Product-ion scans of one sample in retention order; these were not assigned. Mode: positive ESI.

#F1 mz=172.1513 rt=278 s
108.0911 13
112.0809 13
114.0868 15
128.1071 100
142.1256 16
152.8893 4
156.0198 12
161.1241 19
168.1385 22
170.1503 26
172.1492 30

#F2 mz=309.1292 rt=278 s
97.0672 6
99.0457 42
117.1014 14
143.0742 42
167.1096 49
177.1300 40
249.1221 47
281.2605 32
285.0703 22
291.1775 29
293.1954 36
307.1463 46
309.1276 100

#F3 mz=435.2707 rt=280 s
97.0659 16
127.0386 17
161.0748 21
184.0713 11
201.1663 16
235.1405 16
236.9566 23
248.0470 17
271.1749 8
289.1190 15
289.1689 17
319.2046 14
329.0913 14
331.0043 13
370.0131 11
370.2054 11
383.6566 14
393.3009 10
394.2932 10
400.2441 13
433.2638 31
435.2715 100

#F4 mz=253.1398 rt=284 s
111.1144 27
157.1163 16
167.1413 24
181.1539 19
182.9072 15
193.1215 15
219.2207 29
229.9957 25
235.2062 34
237.2224 37
253.1432 100

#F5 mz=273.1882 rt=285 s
98.1039 5
109.0934 3
121.1001 3
139.0735 5
155.1184 5
173.1317 3
181.0245 3
233.0328 4
234.0604 2
239.0347 3
241.2371 3
250.0211 3
256.2562 4
273.1876 100

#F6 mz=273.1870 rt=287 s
229.1621 72
236.2315 72
239.1639 100

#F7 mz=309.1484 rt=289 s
95.0481 12
99.0820 12
107.0412 9
156.0566 10
162.0645 9
163.1079 8
173.1394 12
174.0680 8
178.0763 9
193.1214 12
203.1343 10
209.0890 12
217.1443 10
230.8695 9
231.0794 9
243.1089 13
244.1804 9
263.0748 8
267.1000 12
277.2107 12
285.0739 10
309.1444 100

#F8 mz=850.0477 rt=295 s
192.1093 6
193.9981 7
249.9601 6
278.8882 5
295.2241 8
299.9286 9
337.9513 8
341.8909 6
357.1403 6
359.9507 12
451.9591 7
502.0156 6
532.1795 6
543.9692 7
675.9684 14
676.0059 12
676.9958 6
693.9861 6
808.0065 100
809.0006 15
847.4390 6
850.0410 33

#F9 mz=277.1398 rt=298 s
111.0443 7
115.0737 5
133.0627 3
150.1462 2
164.1533 9
173.1366 5
190.1207 5
221.0139 5
221.1203 5
221.9944 2
222.1961 6
231.1113 2
233.1290 6
237.1857 5
239.1976 9
271.9088 8
273.1356 5
277.1431 100

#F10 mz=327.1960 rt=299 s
124.9901 9
127.0895 13
149.1356 12
174.9916 9
192.1761 7
227.0813 9
227.1680 10
248.2067 6
251.0015 11
255.1493 6
266.2320 8
267.1530 8
272.1814 7
279.0666 7
285.2827 11
286.2808 6
310.2833 8
325.1982 7
325.2357 8
325.2885 7
327.1974 100

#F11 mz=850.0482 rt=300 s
221.1509 8
225.9252 7
232.9227 7
245.9288 7
247.9335 8
287.9982 7
297.9437 8
299.9241 14
325.9861 7
368.9799 7
431.9416 8
543.9583 7
655.9714 10
657.9805 7
675.9814 18
694.0231 7
807.9971 100
808.9841 12
809.0180 15
809.9918 10
848.5211 7
850.0421 53

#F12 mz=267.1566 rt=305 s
97.1055 10
143.1646 14
145.0974 5
209.1784 10
223.1691 16
225.0913 10
227.0139 10
249.1451 12
251.1711 13
251.1948 8
265.2440 11
267.1555 100

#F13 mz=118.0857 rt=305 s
118.0872 100

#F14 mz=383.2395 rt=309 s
109.1032 3
151.1461 2
159.0812 2
179.0551 3
186.1428 4
201.1502 4
217.0375 4
256.1295 1
262.1604 3
299.1308 2
311.1788 2
313.1313 2
319.2153 2
333.2613 5
338.2276 5
359.8761 2
368.0494 2
375.2165 3
381.1816 4
381.2601 69
383.2386 100

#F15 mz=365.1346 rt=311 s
139.0484 24
211.0935 19
275.1990 20
280.1558 11
301.1135 12
303.1547 32
341.1763 20
349.2426 27
363.2106 30
363.2636 16
365.1299 100

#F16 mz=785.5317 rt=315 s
97.0303 12
165.0922 6
268.0271 10
268.2668 38
269.2694 31
306.1701 8
357.2413 5
363.0974 8
371.3262 100
372.3323 16
379.2155 12
381.2283 8
445.2634 8
478.1436 10
521.2833 7
593.3458 11
661.3044 8
727.4789 6
728.4005 9
739.4737 10
766.3823 14
769.4562 9

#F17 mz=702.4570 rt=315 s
87.1020 36
133.0839 24
195.0197 40
265.1420 19
288.2526 100
289.2547 17
301.1782 28
333.2035 15
361.2019 13
397.4442 13
439.2226 31
477.2953 18
489.0529 24
555.3419 19
561.3588 19
631.4349 7
658.2156 7
678.2399 14
682.3185 18
683.5072 15
684.3832 7
699.3242 10

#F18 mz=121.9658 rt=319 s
103.9543 12
108.9411 13
113.0222 7
121.9659 100

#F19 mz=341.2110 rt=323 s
91.0506 2
125.0948 4
133.0612 3
156.9866 2
163.0769 4
171.1180 3
177.1292 2
194.1211 3
201.1575 3
203.1369 3
235.1653 2
239.2045 3
240.2344 2
251.1890 2
277.2155 2
299.1640 3
305.2068 2
322.2666 1
339.1480 2
339.1730 5
339.2546 3
341.2127 100

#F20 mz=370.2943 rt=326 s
90.0549 11
129.0543 22
147.0650 12
159.1216 16
189.1132 14
189.1462 13
217.0530 14
217.1461 20
243.1550 8
259.1882 16
263.2376 11
268.2590 100
268.7115 4
269.2661 19
277.2127 11
311.1841 9
342.1009 8
342.7023 7
349.1117 13
365.1256 14
365.1583 11
367.1111 13

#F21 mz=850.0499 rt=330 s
174.9935 4
236.9631 9
241.9381 5
245.1502 4
254.9680 4
273.9859 5
277.9718 4
283.9162 5
295.1907 5
317.9263 4
319.9155 5
322.2382 5
411.9463 9
428.0923 5
451.9357 6
454.9439 4
459.2535 4
509.2897 4
563.9590 4
675.9622 10
807.9993 100
809.0225 10

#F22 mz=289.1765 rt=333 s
221.0455 4
235.2034 7
244.2330 10
270.2844 8
286.1669 3
289.1738 100

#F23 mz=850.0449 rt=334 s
163.1143 5
173.9652 4
184.0662 5
197.1149 5
227.0027 4
227.9247 5
254.9744 5
311.1281 4
328.9676 4
372.9885 5
394.2305 4
451.9597 7
523.9372 4
543.9609 7
563.9708 6
583.9733 4
655.9763 6
675.9890 17
807.9966 100
809.0004 18
847.5135 5
850.0363 37

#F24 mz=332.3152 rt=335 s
131.0868 9
149.0573 41
150.0579 11
151.1004 21
179.1439 10
189.1112 10
191.1859 15
193.1159 8
222.1227 15
266.2793 11
281.2449 12
284.2846 8
290.0943 14
299.2676 11
309.2837 7
312.2550 9
312.2913 12
314.2714 16
315.1242 10
315.2337 8
327.1332 12
332.3192 100

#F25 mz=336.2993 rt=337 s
95.0640 18
123.1158 5
125.1303 2
151.1035 8
169.1127 4
189.1320 5
201.1269 6
297.0031 3
300.2565 6
301.1740 2
319.2339 2
319.2592 6
334.1266 1
334.2038 5
334.2995 5
336.3001 100

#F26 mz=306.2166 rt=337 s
165.0877 14
167.1415 16
183.0351 8
254.8644 14
258.1399 14
263.0164 14
265.0964 16
272.1650 9
273.1878 100
274.1992 18
285.1815 14
297.9264 6
298.0586 7
304.1345 9
306.2186 13

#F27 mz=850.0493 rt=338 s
235.9805 4
279.2029 4
299.9289 4
304.9124 5
311.1646 7
319.9358 9
328.9669 4
371.2678 4
429.1989 5
461.1753 5
473.2824 4
523.9739 4
543.9539 8
655.9757 7
675.9822 14
677.0075 4
807.9990 100
808.9999 19
811.0062 4
846.3627 4
848.3992 4
850.0474 25

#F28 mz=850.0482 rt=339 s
167.1012 3
173.1118 4
236.9664 4
248.9385 3
257.9522 3
258.9628 2
320.9153 4
357.9482 3
430.9621 3
451.9515 3
543.9607 3
563.9648 8
581.0453 3
583.9728 4
655.9702 3
656.9808 3
675.8693 3
675.9795 12
676.9914 7
807.9961 100
808.9957 19
850.0505 41

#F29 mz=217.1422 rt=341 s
121.0978 15
217.1439 100

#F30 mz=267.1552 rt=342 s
107.0876 12
131.0833 6
137.1008 8
151.9778 3
153.0929 9
163.1461 10
173.1303 6
209.1198 6
229.2106 9
230.1997 6
232.1176 4
233.1911 7
248.1728 6
249.2158 8
251.1999 14
267.1556 100

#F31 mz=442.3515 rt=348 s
85.0265 3
86.0301 3
95.0903 3
125.1301 4
127.0706 2
145.0562 3
175.1526 3
220.2016 2
245.2264 4
295.1766 3
299.1544 3
306.0651 4
324.2952 5
339.2552 3
345.2252 2
357.1690 3
383.2865 4
414.1483 3
423.4141 3
436.1567 2
440.3651 3
442.3509 100

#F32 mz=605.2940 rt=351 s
107.0678 2
166.0905 2
169.1104 3
175.1179 2
231.1419 2
237.8533 3
275.1984 2
283.1122 2
287.1875 3
313.2755 3
441.3217 4
485.3449 11
486.3728 2
492.3394 3
503.2423 2
525.3970 11
526.3949 3
586.3621 2
589.3762 3
603.2916 3
603.4114 3
605.2927 100

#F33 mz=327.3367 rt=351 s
96.0100 7
107.0789 10
119.0911 10
168.0586 8
187.1363 12
197.0596 11
197.2288 15
213.0503 11
231.0493 13
239.2388 24
241.1603 3
249.1895 14
251.0474 33
263.1672 16
271.2362 12
289.2014 25
291.1668 18
307.2493 9
308.2233 6
310.3094 100
311.3148 24
325.2737 8

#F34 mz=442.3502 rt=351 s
85.0280 10
95.0889 13
109.0565 12
125.0618 9
125.1358 12
160.1191 8
173.1287 10
180.1509 11
189.1597 12
213.1112 14
229.1588 11
293.1324 9
308.2224 12
366.3051 10
387.2431 8
395.1408 7
399.1801 14
402.1746 8
425.2835 10
427.3228 11
440.3656 24
442.3559 100

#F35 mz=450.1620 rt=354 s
89.0610 23
109.0991 16
121.0427 16
161.0924 18
177.1172 25
179.0494 17
205.0783 13
216.1432 16
257.0523 16
303.1557 39
318.1954 14
329.1723 21
330.1781 19
347.1820 100
348.1893 47
388.1924 23
409.1283 34
410.1464 18
422.1274 15
426.1467 16
427.1327 64
428.1489 20

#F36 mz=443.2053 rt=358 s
113.1328 2
133.0856 1
143.0997 2
161.1200 2
172.1393 3
179.0054 1
183.1207 1
195.1246 4
226.1459 3
283.1683 2
291.2032 3
293.2406 1
319.2224 4
339.2441 2
345.0983 3
363.3093 17
364.3103 7
418.1260 2
424.3362 2
427.3191 2
441.3582 2
443.2027 100

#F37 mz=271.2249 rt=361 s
90.0590 27
93.0687 19
96.0960 21
111.0869 6
154.1647 17
156.1522 17
178.1599 18
191.1710 8
207.2043 10
211.1384 4
217.1876 16
229.2089 40
234.2289 18
235.2070 16
245.2233 23
251.2358 15
252.2324 22
271.2209 100

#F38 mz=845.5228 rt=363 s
134.0893 1
228.1361 1
242.2846 1
243.1170 1
243.2925 1
271.1483 1
287.1481 1
435.2279 1
487.2314 1
595.3263 1
596.3442 1
611.3228 1
773.4257 2
807.9996 4
841.5624 1
842.5654 1
843.5710 1
845.5243 100

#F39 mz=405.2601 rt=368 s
89.0552 6
118.0423 12
133.0825 7
137.1374 6
150.0906 6
163.0695 9
227.1370 6
237.1030 4
239.1475 22
259.1479 7
264.0774 6
270.2403 6
276.1770 8
283.2736 4
289.1657 5
294.0740 6
307.1672 5
363.1664 4
367.1342 4
403.2029 7
403.2890 10
405.2595 100

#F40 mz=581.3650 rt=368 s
89.0593 11
127.0381 11
133.0865 7
156.0750 14
201.0153 9
242.2819 11
244.0376 8
257.2200 8
259.1173 10
279.2280 8
282.1922 9
286.2381 12
295.2249 21
309.2075 7
317.2143 14
332.1764 11
350.2019 8
353.1038 8
366.2989 8
429.3259 36
564.4550 10
581.3666 100

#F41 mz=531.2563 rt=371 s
89.0580 5
93.0688 2
113.1305 3
123.0936 3
133.0853 5
135.1015 3
169.1960 7
170.2009 3
177.1124 6
221.1366 5
257.2486 7
261.1632 3
267.1665 3
283.1734 13
301.2747 4
399.2567 2
411.3272 3
451.3024 4
451.3655 80
452.3687 21
453.3764 2
531.2581 100

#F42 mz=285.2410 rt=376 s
97.0630 48
149.1293 38
159.1135 41
166.1362 66
167.1395 36
181.1648 48
182.9720 34
195.1774 43
207.2040 14
211.1719 15
221.2273 43
225.2161 38
231.0801 14
243.2273 100
249.2142 50
267.2326 43
268.2254 25
268.2636 39
283.1530 61
283.2983 34

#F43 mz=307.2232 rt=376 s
165.1649 72
168.8642 63
207.1462 78
211.1762 73
233.2230 48
249.1401 25
259.1398 87
268.0194 64
278.1631 58
281.1377 84
285.1092 100
290.2041 73
291.2859 87
305.2367 54

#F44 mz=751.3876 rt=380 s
133.0860 3
177.1117 2
283.1107 3
319.2265 2
363.2448 2
373.1783 1
383.2027 2
389.3035 1
413.1846 1
451.2875 2
457.2008 2
627.4849 2
631.4454 8
632.4460 5
649.4445 4
650.4713 2
671.4931 11
672.4973 2
673.5156 2
736.6647 2
749.3228 2
751.3877 100

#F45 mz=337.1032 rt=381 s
105.0693 8
107.0888 8
109.0267 6
129.0670 4
131.0818 5
156.0814 6
159.1143 6
159.9317 6
165.0917 7
169.0590 6
231.0651 4
239.1018 4
249.0420 6
257.1439 4
257.1936 5
269.2269 4
274.0498 5
291.1964 15
303.2337 4
321.2335 5
335.2246 7
337.1049 100

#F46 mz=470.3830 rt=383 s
100.0858 6
123.1126 5
141.0749 4
159.1250 4
161.1304 4
174.1306 7
183.1356 4
203.1481 5
249.0421 4
249.2635 4
274.0764 4
274.2565 4
301.2750 4
317.1007 4
323.2888 4
327.1455 4
348.3031 5
358.1686 4
387.2010 4
427.1963 4
428.1477 6
470.3827 100

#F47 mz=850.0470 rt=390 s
140.0667 6
207.1767 8
227.1579 6
229.9113 6
248.9123 6
252.1569 8
256.9567 7
266.9282 6
329.9845 7
332.3328 6
363.2453 6
379.2501 11
380.1966 6
410.2271 6
419.2583 6
543.9607 6
655.9727 9
675.9920 15
808.0049 100
809.0009 36
810.0089 6
850.0544 35

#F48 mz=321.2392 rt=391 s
96.0438 34
136.0717 7
182.1584 3
185.0576 7
187.1035 5
189.1272 3
197.1360 6
203.1294 7
217.1352 3
227.1124 4
241.1786 5
247.1436 4
259.1958 5
262.2371 3
277.2031 6
279.0948 3
291.1484 3
293.2009 5
299.1274 8
300.1443 6
319.2203 36
321.2386 100

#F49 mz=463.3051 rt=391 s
123.0377 3
167.0404 4
193.1555 5
215.1780 5
233.1839 3
239.1481 4
253.1850 4
268.9393 5
291.2039 5
309.1962 4
383.3304 3
397.0209 3
399.1844 3
409.3156 3
420.1911 4
423.1703 3
428.3478 4
433.2142 3
444.3316 5
447.1340 4
461.3728 3
463.3006 100

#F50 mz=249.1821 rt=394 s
137.1278 62
188.0980 100
209.1181 47
210.0193 52
210.0832 29
231.2110 65

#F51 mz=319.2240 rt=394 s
161.1236 2
166.0888 2
199.1669 2
208.0443 2
211.2076 2
221.2284 2
245.1845 1
265.2520 3
272.1673 2
277.1067 2
283.2569 5
285.2357 7
297.1259 3
297.8878 3
300.1268 3
301.2261 3
303.2256 2
303.2514 4
317.0965 2
317.2267 2
317.2584 1
319.2226 100

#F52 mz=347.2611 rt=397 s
95.0890 4
106.0827 2
107.0899 2
117.0683 3
135.1137 4
189.1599 3
213.0107 3
222.1502 2
227.1438 4
229.1692 3
235.1686 2
267.2552 3
273.2195 4
283.2040 3
301.2180 100
302.2257 16
303.2118 4
307.2263 3
327.3078 3
345.2379 57
345.3302 5
347.2612 69

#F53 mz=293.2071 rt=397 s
123.1165 37
135.1140 36
175.1491 21
209.1210 26
218.1945 22
225.1819 32
234.2699 15
237.1086 20
254.0470 15
259.2429 19
263.1990 24
275.2277 17
291.2333 100

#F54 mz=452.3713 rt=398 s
85.0270 11
104.0718 3
153.1279 4
157.1076 4
165.1324 3
166.1294 3
204.1991 4
223.0904 4
236.1307 4
269.9983 6
279.2799 4
284.1619 3
295.1803 3
309.1825 4
348.1876 3
369.3004 3
371.2114 3
386.1599 3
404.1717 3
404.3193 4
429.1670 4
452.3710 100

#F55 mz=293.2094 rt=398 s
97.1024 4
109.1009 5
123.0798 5
165.1274 6
180.0767 6
211.1445 1
232.2099 10
241.1941 3
247.9697 4
250.9453 5
253.2057 4
264.0809 2
270.9717 5
273.2125 3
277.2277 4
289.1463 4
291.2260 13
293.2075 100

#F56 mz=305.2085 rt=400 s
85.1066 3
113.0957 3
121.1048 4
123.1139 2
131.0696 3
173.1091 3
189.1600 3
195.1344 6
211.2031 4
227.1034 2
259.1696 3
269.2142 3
285.2953 2
303.1467 2
303.2379 2
305.2070 100

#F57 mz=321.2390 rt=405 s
107.0719 1
111.1149 3
145.0830 3
203.1186 3
227.1758 2
275.2038 3
281.2248 3
291.1975 3
299.0749 3
303.0509 2
303.1745 3
305.2293 3
319.1855 2
319.2309 2
321.2371 100

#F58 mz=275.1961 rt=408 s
107.0687 31
111.0357 68
135.0811 100
165.0563 76
175.1498 91
230.0002 43
231.0883 60
235.1924 70
254.0596 60

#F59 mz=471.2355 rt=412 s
117.0872 2
119.0890 2
133.0838 4
134.0930 2
142.9358 3
166.0916 4
193.1889 2
195.1191 4
196.1232 2
199.1344 2
205.1992 2
227.1829 2
246.9110 2
251.1728 2
275.0772 2
391.3466 15
392.3372 3
413.3105 2
426.7553 2
461.8307 2
469.3291 2
471.2358 100

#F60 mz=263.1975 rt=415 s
231.2113 11
245.2150 5
263.1957 100

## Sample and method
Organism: Homo sapiens
Mass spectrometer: maXis
Preparation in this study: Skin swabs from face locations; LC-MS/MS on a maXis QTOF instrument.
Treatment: Colgate facial cleanser
Material: facial skin swab
Time: day 14, 84 hours after use
Project: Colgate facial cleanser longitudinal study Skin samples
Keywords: Facial cleanser, skin, temporal
